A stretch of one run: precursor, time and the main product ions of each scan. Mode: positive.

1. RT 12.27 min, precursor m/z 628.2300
101.071 48, 214.184 28, 222.995 74, 227.065 58, 240.092 62, 240.985 53, 299.015 40, 555.105 45, 611.112 100, 611.476 42

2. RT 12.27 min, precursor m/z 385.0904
73.056 20, 119.062 100, 120.096 53, 221.151 28, 222.090 33, 225.113 74, 226.084 74, 239.067 30, 239.978 40, 299.972 25

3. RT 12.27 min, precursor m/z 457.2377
119.099 100, 133.034 12, 439.210 4, 440.204 2, 457.238 21

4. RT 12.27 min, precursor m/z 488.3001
69.072 2, 119.128 100, 129.092 3, 135.078 21, 281.065 4, 415.276 7

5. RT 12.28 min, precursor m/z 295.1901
56.949 6, 69.072 4, 73.025 17, 91.096 15, 97.056 10, 107.106 4, 133.023 100, 151.018 5, 225.053 74, 227.011 10

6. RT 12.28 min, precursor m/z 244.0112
54.958 81, 72.968 22, 83.092 100, 84.957 18, 111.957 11, 157.944 7, 159.922 38, 188.094 8, 216.026 18, 226.237 9

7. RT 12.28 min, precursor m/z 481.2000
123.143 4, 132.958 3, 329.106 11, 347.155 16, 435.178 3, 463.176 100, 464.002 2

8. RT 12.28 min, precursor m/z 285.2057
54.964 51, 66.996 100, 84.092 64, 84.985 94, 95.121 64, 99.004 97, 142.074 90, 143.157 86, 144.112 97, 159.948 49

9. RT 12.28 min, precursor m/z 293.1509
56.966 38, 101.025 9, 161.058 30, 164.974 16, 171.137 49, 175.063 10, 179.070 9, 203.128 40, 221.088 100, 236.187 9

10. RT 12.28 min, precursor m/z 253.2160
56.910 74, 69.003 37, 81.050 33, 98.979 68, 109.043 37, 123.079 35, 140.966 65, 179.125 33, 197.135 100, 235.059 89

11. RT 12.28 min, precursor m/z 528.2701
114.006 100, 115.131 30, 119.119 32, 120.016 8, 133.033 8, 135.058 5, 184.156 4, 277.116 4, 331.132 6, 332.210 6

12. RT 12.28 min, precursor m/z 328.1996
56.986 11, 84.083 9, 91.096 9, 95.088 9, 98.934 23, 202.023 12, 221.098 76, 225.068 32, 226.977 14, 239.030 100

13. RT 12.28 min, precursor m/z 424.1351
56.985 13, 89.084 5, 99.115 100, 121.013 5, 123.017 11, 136.105 23, 184.046 7, 202.068 12, 352.233 10, 424.140 30

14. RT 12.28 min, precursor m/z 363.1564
57.003 100, 95.061 35, 98.912 37, 110.936 40, 123.062 69, 133.131 46, 148.880 60, 149.930 97, 216.131 41, 328.195 37

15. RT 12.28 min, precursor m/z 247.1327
57.028 39, 69.095 31, 108.989 32, 121.120 26, 133.006 100, 147.040 29, 173.064 26, 201.109 29, 219.148 30, 229.040 36

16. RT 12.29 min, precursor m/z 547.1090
116.124 6, 119.140 10, 120.158 5, 123.094 8, 133.038 100, 134.015 32, 135.122 5, 453.277 4, 512.314 6, 530.322 5

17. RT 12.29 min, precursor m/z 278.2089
57.042 55, 59.941 98, 81.082 49, 133.024 62, 134.018 53, 134.996 35, 171.007 38, 222.082 100, 235.937 31, 260.248 47

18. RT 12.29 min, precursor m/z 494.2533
79.996 100, 80.992 42, 119.089 34, 120.153 14, 123.106 12, 135.083 16, 435.162 24, 437.204 78, 477.363 14, 478.271 12

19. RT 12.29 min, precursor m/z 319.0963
81.034 7, 95.028 8, 98.999 35, 104.951 9, 121.071 29, 123.130 8, 135.017 8, 148.992 20, 259.234 7, 301.141 100

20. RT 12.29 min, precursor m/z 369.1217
73.070 80, 91.026 70, 92.027 39, 111.052 70, 129.078 76, 176.015 42, 284.961 44, 285.987 100, 302.062 58, 356.024 52

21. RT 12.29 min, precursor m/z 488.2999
68.996 3, 74.066 73, 75.079 13, 119.061 100, 120.105 30, 129.058 3, 135.114 26, 136.096 7, 281.215 4, 416.216 6

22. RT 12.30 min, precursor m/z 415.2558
91.887 5, 118.917 100, 129.129 6, 135.143 72, 147.045 3, 151.026 3

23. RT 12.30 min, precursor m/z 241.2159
54.988 59, 56.973 100, 68.973 68, 82.991 51, 95.030 37, 97.015 55, 105.014 60, 110.969 45, 121.101 44, 223.021 72

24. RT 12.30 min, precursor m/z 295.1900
72.992 25, 74.080 10, 91.093 24, 92.037 10, 133.123 46, 134.014 58, 224.997 54, 225.959 100, 227.107 9, 227.928 13

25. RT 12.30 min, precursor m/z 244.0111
54.910 12, 68.965 33, 99.038 14, 111.067 44, 115.065 100, 146.047 15, 161.826 17, 189.060 15, 218.030 14, 229.107 11

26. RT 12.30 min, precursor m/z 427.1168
57.030 10, 71.026 15, 81.096 3, 97.092 3, 121.092 14, 133.082 7, 139.091 32, 156.986 3, 185.125 26, 203.146 100

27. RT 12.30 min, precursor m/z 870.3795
184.161 18, 437.225 38, 438.018 22, 438.375 23, 453.201 34, 454.412 32, 455.118 60, 456.094 100, 616.616 19, 776.538 17

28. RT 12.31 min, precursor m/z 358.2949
54.953 6, 56.963 4, 85.022 8, 99.078 100, 135.120 14, 161.101 18, 191.064 100, 269.133 14, 277.213 2, 281.160 3

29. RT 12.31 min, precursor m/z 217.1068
77.069 18, 95.044 100, 105.019 16, 140.977 33

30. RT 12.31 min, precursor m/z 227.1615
55.004 100, 56.010 36, 66.941 23, 81.032 25, 83.074 47, 84.055 24, 88.014 23, 95.022 54, 97.067 22, 109.133 30

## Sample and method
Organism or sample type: Homo sapiens
Mass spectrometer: Orbitrap Eclipse
Preparation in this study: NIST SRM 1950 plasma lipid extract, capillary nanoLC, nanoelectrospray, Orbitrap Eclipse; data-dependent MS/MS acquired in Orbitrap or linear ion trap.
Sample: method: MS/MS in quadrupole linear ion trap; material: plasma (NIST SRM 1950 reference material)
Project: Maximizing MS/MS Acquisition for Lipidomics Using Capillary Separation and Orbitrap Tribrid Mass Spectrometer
